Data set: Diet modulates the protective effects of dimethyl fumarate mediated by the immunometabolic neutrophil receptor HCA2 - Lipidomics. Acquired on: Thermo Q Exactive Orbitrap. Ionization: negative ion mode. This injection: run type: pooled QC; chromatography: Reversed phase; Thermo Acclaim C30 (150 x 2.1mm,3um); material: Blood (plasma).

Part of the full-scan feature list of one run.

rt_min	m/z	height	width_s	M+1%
4.01	1108.7151	1.6e5	9	-
4.01	1271.7251	1.6e5	9	61
4.01	637.4104	1.5e5	9	-
4.01	1741.0307	1.4e5	9	-
4.01	1353.6456	1.3e5	13	63
4.01	650.3657	1.3e5	15	53
4.01	1743.0331	1.3e5	9	-
4.01	1809.0202	1.2e5	9	-
4.01	509.2890	1.2e5	9	-
4.01	1377.6885	1.2e5	12	54
4.01	1877.0037	1.2e5	8	70
4.01	889.3432	1.2e5	12	-
4.01	1243.6676	1.2e5	12	-
4.01	1312.6726	1.1e5	13	82
4.01	652.3227	1.1e5	9	-
4.01	720.3114	1.0e5	15	-
4.01	1290.6694	9.5e4	9	-
4.01	1526.6942	9.5e4	12	60
4.01	1407.6985	9.4e4	12	-
4.01	1548.6767	8.8e4	10	-
4.01	1311.6546	8.5e4	12	-
4.01	1379.6458	7.5e4	12	-
4.01	721.3273	7.0e4	16	-
4.01	620.3317	6.9e4	7	-
4.01	766.3071	6.8e4	15	-
4.01	789.3138	6.7e4	16	-
4.01	816.5394	6.5e4	13	-
4.01	698.3182	6.1e4	12	-
4.01	1020.3145	4.9e4	23	-
4.06	1217.6715	3.3e5	12	54
4.06	1061.6778	2.8e5	12	64
4.06	626.3206	2.6e5	13	22
4.06	1955.0227	2.2e5	12	109
4.06	606.3022	2.0e5	13	-
4.06	564.3310	1.8e5	12	29
4.06	1117.7403	1.7e5	13	-
4.06	935.3471	1.5e5	15	69
4.06	508.3717	1.5e5	13	-
4.06	508.3086	1.5e5	9	-
4.06	1003.3338	1.4e5	16	149
4.06	1139.6496	1.2e5	12	-
4.06	1339.7108	1.1e5	12	50
4.06	1380.6571	1.1e5	12	66
4.06	1421.6334	1.1e5	15	75
4.06	718.3529	1.1e5	15	36
4.06	1130.6697	1.0e5	8	-
4.06	1025.3179	8.7e4	22	87
4.06	1321.7003	8.7e4	12	-
4.06	1004.3361	8.4e4	13	-
4.06	1071.3215	8.3e4	16	-
4.06	680.3762	8.0e4	15	-
4.06	852.3936	7.6e4	13	-
4.06	1448.6510	7.4e4	15	-
4.06	942.3642	7.2e4	15	-
4.06	1357.6572	6.7e4	12	-
4.06	1475.6907	6.3e4	12	-
4.06	309.2796	6.1e4	15	-
4.06	405.1892	5.8e4	15	-
4.06	1229.2774	4.8e4	20	-
4.06	777.2767	4.4e4	15	-
4.06	832.2819	4.3e4	16	-
4.06	1370.6406	4.2e4	15	-
4.06	1275.6253	4.2e4	15	-
4.06	992.2629	3.4e4	18	92
4.06	1083.2787	3.3e4	18	-
4.09	1499.6492	2.2e5	15	54
4.09	548.2970	1.2e5	15	-
4.09	1567.6367	1.2e5	15	-
4.09	786.3406	9.8e4	15	34
4.09	1093.3038	8.8e4	18	-
4.09	922.3169	7.3e4	20	-
4.09	662.3651	7.3e4	16	-
4.09	1445.6778	6.9e4	19	-
4.09	1635.6228	6.4e4	15	-
4.09	834.2951	6.3e4	15	-
4.09	902.2828	4.9e4	20	-
4.09	856.2865	4.3e4	15	-
4.09	788.2988	4.3e4	18	-
4.13	908.3004	3.6e5	20	35
4.13	976.2883	2.4e5	14	44
4.13	1044.2761	1.5e5	14	41
4.13	898.2722	8.8e4	25	-
4.13	990.3045	7.1e4	8	-
4.13	1161.2933	5.4e4	8	-
4.13	485.0696	5.4e4	7	-
4.13	537.4167	5.4e4	8	-
4.13	925.2866	5.0e4	21	-
4.13	884.3403	4.9e4	7	-
4.13	1058.2924	4.7e4	8	-
4.13	857.3036	3.7e4	8	-
4.13	1126.2808	3.5e4	10	-
4.13	763.3002	3.1e4	7	-
4.16	713.1315	1.2e5	7	-
4.16	1112.2642	8.8e4	25	-
4.16	966.2610	6.1e4	8	37
4.16	1180.2533	5.5e4	10	-
4.16	279.2333	4.7e4	6	-
4.16	347.2208	4.6e4	6	-
4.16	349.2424	3.9e4	6	-
4.16	1248.2383	3.5e4	8	-
